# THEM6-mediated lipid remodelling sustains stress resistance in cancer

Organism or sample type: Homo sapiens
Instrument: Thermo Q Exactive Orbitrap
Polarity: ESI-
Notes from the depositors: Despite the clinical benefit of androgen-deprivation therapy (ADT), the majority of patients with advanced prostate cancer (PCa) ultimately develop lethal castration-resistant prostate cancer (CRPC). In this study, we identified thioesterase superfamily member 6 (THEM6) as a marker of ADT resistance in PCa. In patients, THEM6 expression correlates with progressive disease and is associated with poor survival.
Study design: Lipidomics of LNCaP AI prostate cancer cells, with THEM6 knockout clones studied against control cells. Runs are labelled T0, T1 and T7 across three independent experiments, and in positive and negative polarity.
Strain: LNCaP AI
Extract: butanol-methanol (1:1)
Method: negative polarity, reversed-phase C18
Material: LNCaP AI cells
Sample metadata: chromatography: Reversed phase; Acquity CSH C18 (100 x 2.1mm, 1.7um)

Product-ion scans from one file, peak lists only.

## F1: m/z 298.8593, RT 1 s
picco 51.7842: 41
picco 55.1771: 45
picco 79.5012: 55
picco 152.7015: 58
picco 194.3320: 52
picco 280.8087: 100

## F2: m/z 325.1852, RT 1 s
picco 92.9436: 2
picco 111.9129: 2
picco 325.1842: 100

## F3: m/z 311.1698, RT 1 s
picco 159.1706: 1
picco 168.9905: 1
picco 253.7972: 1
picco 311.1691: 100

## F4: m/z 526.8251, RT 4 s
picco 197.7664: 4
picco 226.9086: 3
picco 294.8501: 21
picco 312.8604: 100
picco 330.8704: 51

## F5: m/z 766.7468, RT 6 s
picco 170.1423: 17
picco 186.2099: 24
picco 436.7881: 100
picco 454.8007: 30
picco 472.8101: 85

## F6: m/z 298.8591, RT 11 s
picco 67.2228: 79
picco 69.7870: 100
picco 88.6384: 88
picco 100.3827: 91

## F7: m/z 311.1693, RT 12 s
picco 57.0806: 1
picco 157.8126: 1
picco 162.0787: 1
picco 183.0126: 1
picco 277.9197: 1
picco 282.0526: 1
picco 311.1690: 100

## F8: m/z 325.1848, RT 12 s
picco 66.9220: 1
picco 161.0870: 1
picco 164.8865: 1
picco 253.8497: 1
picco 325.1844: 100

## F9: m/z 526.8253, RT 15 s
picco 205.0668: 3
picco 276.8378: 4
picco 294.8484: 13
picco 312.8608: 100
picco 330.8707: 50

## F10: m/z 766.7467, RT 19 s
picco 87.0849: 19
picco 96.9695: 25
picco 101.0785: 22
picco 123.1081: 18
picco 141.9489: 24
picco 141.9607: 19
picco 159.8685: 17
picco 176.9362: 21
picco 194.9470: 27
picco 339.6891: 19
picco 369.2721: 21
picco 436.7903: 100
picco 454.7948: 31
picco 606.8846: 20

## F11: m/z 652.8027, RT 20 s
picco 70.8997: 14
picco 96.9697: 34
picco 204.1689: 17
picco 216.9292: 27
picco 217.0718: 15
picco 326.6631: 21
picco 420.8234: 84
picco 438.8374: 90
picco 456.8469: 100

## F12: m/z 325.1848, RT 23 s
picco 57.9103: 1
picco 81.0016: 1
picco 87.0916: 1
picco 112.8539: 1
picco 121.9692: 1
picco 183.0128: 2
picco 212.9340: 1
picco 325.1846: 100

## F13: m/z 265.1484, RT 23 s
picco 91.3172: 2
picco 96.9602: 26
picco 248.0882: 1
picco 265.1483: 100

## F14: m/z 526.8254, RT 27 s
picco 294.8481: 18
picco 312.8608: 100
picco 330.8700: 55
picco 337.0986: 4
picco 381.6545: 3
picco 423.2737: 3

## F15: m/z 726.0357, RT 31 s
picco 78.9588: 10
picco 96.9696: 5
picco 198.9183: 12
picco 216.9290: 4
picco 240.9289: 10
picco 282.0385: 12
picco 300.0510: 4
picco 300.9499: 3
picco 312.9514: 4
picco 384.9839: 11
picco 401.9975: 38
picco 424.9776: 19
picco 444.0072: 13
picco 495.0209: 5
picco 585.0522: 10
picco 606.0753: 13
picco 628.0574: 100
picco 629.0655: 3

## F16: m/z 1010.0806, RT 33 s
picco 78.9586: 8
picco 158.9256: 6
picco 272.9570: 11
picco 282.0379: 10
picco 305.0183: 5
picco 323.0288: 6
picco 362.0061: 8
picco 384.9849: 26
picco 402.9952: 16
picco 606.0759: 100

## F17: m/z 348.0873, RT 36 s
picco 92.9280: 33
picco 94.9251: 100
picco 96.9221: 26
picco 112.9862: 3
picco 135.8662: 3
picco 145.0619: 21
picco 152.8839: 12
picco 154.8807: 14
picco 161.9942: 15
picco 163.9916: 4
picco 212.8393: 27
picco 237.0898: 3
picco 280.8248: 4
picco 308.1464: 3

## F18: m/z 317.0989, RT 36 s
picco 112.9857: 100
picco 180.9732: 4

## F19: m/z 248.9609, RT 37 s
picco 112.9858: 100

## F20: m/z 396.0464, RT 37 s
picco 102.9569: 6
picco 128.0354: 7
picco 160.0074: 14
picco 167.0444: 5
picco 176.9106: 7
picco 181.0597: 4
picco 181.9895: 23
picco 199.0160: 12
picco 207.0390: 6
picco 238.0815: 8
picco 244.8977: 21
picco 250.0819: 6
picco 253.0263: 6
picco 260.8933: 5
picco 294.0707: 11
picco 304.0530: 40
picco 316.0528: 9
picco 328.0588: 100
picco 329.0615: 3
picco 350.0409: 77

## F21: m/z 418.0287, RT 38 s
picco 112.9859: 16
picco 128.0356: 4
picco 160.0071: 11
picco 181.9893: 21
picco 199.0159: 9
picco 214.0491: 5
picco 304.0529: 33
picco 316.0524: 13
picco 350.0406: 100
picco 351.0432: 4

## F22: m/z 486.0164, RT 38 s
picco 112.9856: 43
picco 113.9890: 3
picco 180.9740: 4
picco 181.9896: 9
picco 266.8798: 5
picco 304.0533: 15
picco 316.0524: 5
picco 334.8659: 4
picco 350.0406: 100
picco 372.0209: 9
picco 418.0270: 14

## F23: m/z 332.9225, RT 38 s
picco 112.9858: 100
picco 180.9729: 5

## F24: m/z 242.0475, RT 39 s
picco 89.0244: 5
picco 100.9679: 20
picco 168.0279: 6
picco 174.0595: 100
picco 242.0471: 11

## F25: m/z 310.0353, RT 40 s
picco 68.9953: 24
picco 78.9589: 6
picco 92.9280: 5
picco 111.9186: 5
picco 112.9857: 77
picco 137.8434: 5
picco 168.0280: 22
picco 174.0596: 38
picco 185.9545: 5
picco 196.0416: 43
picco 216.0480: 100
picco 225.9862: 8
picco 242.0475: 11
picco 264.1589: 6

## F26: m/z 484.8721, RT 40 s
picco 60.0564: 10
picco 112.9857: 100
picco 151.1635: 11
picco 151.9084: 11
picco 316.2862: 14

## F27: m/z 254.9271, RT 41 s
picco 78.9587: 32
picco 102.9570: 12
picco 112.9859: 11
picco 186.9391: 100
picco 187.1348: 4

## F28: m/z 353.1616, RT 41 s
picco 96.9697: 21
picco 97.1266: 5
picco 143.8402: 5
picco 154.0629: 5
picco 174.0603: 7
picco 187.0436: 5
picco 198.9180: 7
picco 217.0874: 24
picco 353.1605: 100

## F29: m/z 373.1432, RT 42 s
picco 59.0132: 21
picco 60.0463: 15
picco 75.0139: 19
picco 113.0248: 20
picco 255.0793: 92
picco 373.1415: 100

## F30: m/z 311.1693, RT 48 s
picco 59.8989: 2
picco 171.8728: 2
picco 181.7792: 2
picco 311.1692: 100

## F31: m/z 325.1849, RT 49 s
picco 56.1286: 2
picco 71.5596: 2
picco 178.1186: 2
picco 195.7107: 3
picco 250.4758: 2
picco 258.3498: 2
picco 325.1847: 100

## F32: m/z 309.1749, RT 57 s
picco 63.0868: 1
picco 96.9603: 11
picco 125.9825: 1
picco 218.8761: 1
picco 309.1749: 100

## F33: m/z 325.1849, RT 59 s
picco 158.9021: 1
picco 183.0126: 1
picco 188.0365: 1
picco 325.1845: 100

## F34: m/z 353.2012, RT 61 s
picco 78.9586: 1
picco 85.9177: 1
picco 96.9602: 10
picco 96.9697: 5
picco 114.9738: 1
picco 122.9757: 1
picco 198.9177: 6
picco 216.9285: 4
picco 244.9791: 1
picco 258.8067: 1
picco 353.2007: 100

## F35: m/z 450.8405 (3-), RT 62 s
picco 94.0329: 3
picco 96.0892: 3
picco 96.9697: 17
picco 179.6235: 4
picco 182.3049: 3
picco 198.9185: 43
picco 216.9287: 100
picco 316.8413: 56
picco 334.8506: 65
picco 352.8606: 24
picco 353.2026: 27
picco 396.7975: 9
picco 414.8080: 8
picco 575.9164: 4
picco 965.9900: 4

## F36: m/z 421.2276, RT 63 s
picco 80.9649: 100
picco 91.3247: 7
picco 421.2275: 22

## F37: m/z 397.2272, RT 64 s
picco 63.0276: 1
picco 96.9601: 7
picco 184.1733: 1
picco 195.8615: 1
picco 201.9357: 1
picco 203.9650: 1
picco 331.8465: 1
picco 397.2268: 100

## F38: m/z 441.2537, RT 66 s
picco 96.9602: 7
picco 197.7699: 1
picco 197.7899: 1
picco 326.3633: 1
picco 441.2531: 100

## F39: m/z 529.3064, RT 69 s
picco 123.0429: 3
picco 209.0743: 3
picco 498.0220: 3
picco 527.7432: 3
picco 529.3056: 100

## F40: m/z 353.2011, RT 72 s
picco 78.9587: 7
picco 96.9600: 8
picco 96.9696: 38
picco 130.8802: 4
picco 168.0497: 3
picco 198.9187: 30
picco 216.9286: 17
picco 353.2007: 100

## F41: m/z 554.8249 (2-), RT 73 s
picco 82.3362: 11
picco 87.0257: 12
picco 89.3702: 12
picco 90.9722: 12
picco 91.3171: 26
picco 96.9696: 15
picco 111.5711: 11
picco 122.1903: 11
picco 172.1343: 11
picco 216.9286: 26
picco 300.8656: 19
picco 318.8773: 71
picco 402.8138: 100
picco 420.8250: 88
picco 438.8357: 85
picco 456.8455: 24
picco 727.5252: 14
picco 1017.0378: 13

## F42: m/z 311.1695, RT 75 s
picco 91.3240: 3
picco 91.8397: 1
picco 183.0127: 2
picco 286.0523: 1
picco 311.1690: 100

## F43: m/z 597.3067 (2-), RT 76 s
picco 91.3238: 17
picco 91.7065: 5
picco 132.7631: 5
picco 152.9956: 64
picco 158.0860: 6
picco 194.9466: 8
picco 199.8240: 5
picco 216.5314: 6
picco 222.4012: 5
picco 241.0125: 28
picco 281.2487: 55
picco 315.0480: 21
picco 327.7872: 6
picco 407.6022: 5
picco 597.3058: 100
picco 649.6172: 7

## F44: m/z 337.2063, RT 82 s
picco 71.0670: 1
picco 78.9587: 12
picco 96.0237: 1
picco 96.9602: 8
picco 96.9697: 25
picco 180.9084: 2
picco 198.9183: 22
picco 216.9282: 16
picco 262.7208: 1
picco 282.8555: 4
picco 300.8669: 16
picco 318.8802: 2
picco 337.2060: 100

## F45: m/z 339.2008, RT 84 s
picco 67.0413: 2
picco 76.0248: 2
picco 86.9124: 2
picco 101.1289: 2
picco 295.8687: 2
picco 339.2002: 100

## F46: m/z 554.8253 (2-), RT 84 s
picco 77.8244: 9
picco 78.9581: 9
picco 96.9696: 10
picco 106.6424: 10
picco 112.3191: 10
picco 142.6543: 13
picco 156.7603: 10
picco 198.9181: 14
picco 202.8432: 10
picco 216.9280: 24
picco 300.8666: 23
picco 318.8768: 45
picco 340.8602: 18
picco 402.8152: 79
picco 420.8251: 100
picco 438.8358: 85
picco 456.8449: 48
picco 521.1765: 14
picco 538.6260: 11
picco 565.4023: 13
picco 729.0363: 13

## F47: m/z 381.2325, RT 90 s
picco 59.0138: 1
picco 96.9600: 9
picco 277.2107: 2
picco 381.2323: 100

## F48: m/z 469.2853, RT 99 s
picco 96.9602: 6
picco 219.7694: 1
picco 294.8749: 2
picco 352.8103: 1
picco 410.8086: 1
picco 469.2845: 100

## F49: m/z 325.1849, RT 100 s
picco 91.3242: 2
picco 98.2099: 1
picco 113.5738: 1
picco 113.6270: 1
picco 118.8316: 1
picco 122.4254: 1
picco 174.1414: 1
picco 183.0119: 2
picco 185.4525: 1
picco 325.1845: 100

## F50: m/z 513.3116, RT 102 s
picco 53.0455: 2
picco 96.9597: 2
picco 96.9699: 2
picco 153.8381: 2
picco 298.8587: 5
picco 316.8689: 5
picco 513.3110: 100

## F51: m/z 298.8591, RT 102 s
picco 51.4682: 91
picco 55.1229: 86
picco 89.4490: 94
picco 98.1711: 92
picco 110.2339: 100
picco 110.2416: 88
picco 111.3643: 91
picco 111.6336: 81
picco 112.4935: 86
picco 118.5368: 85
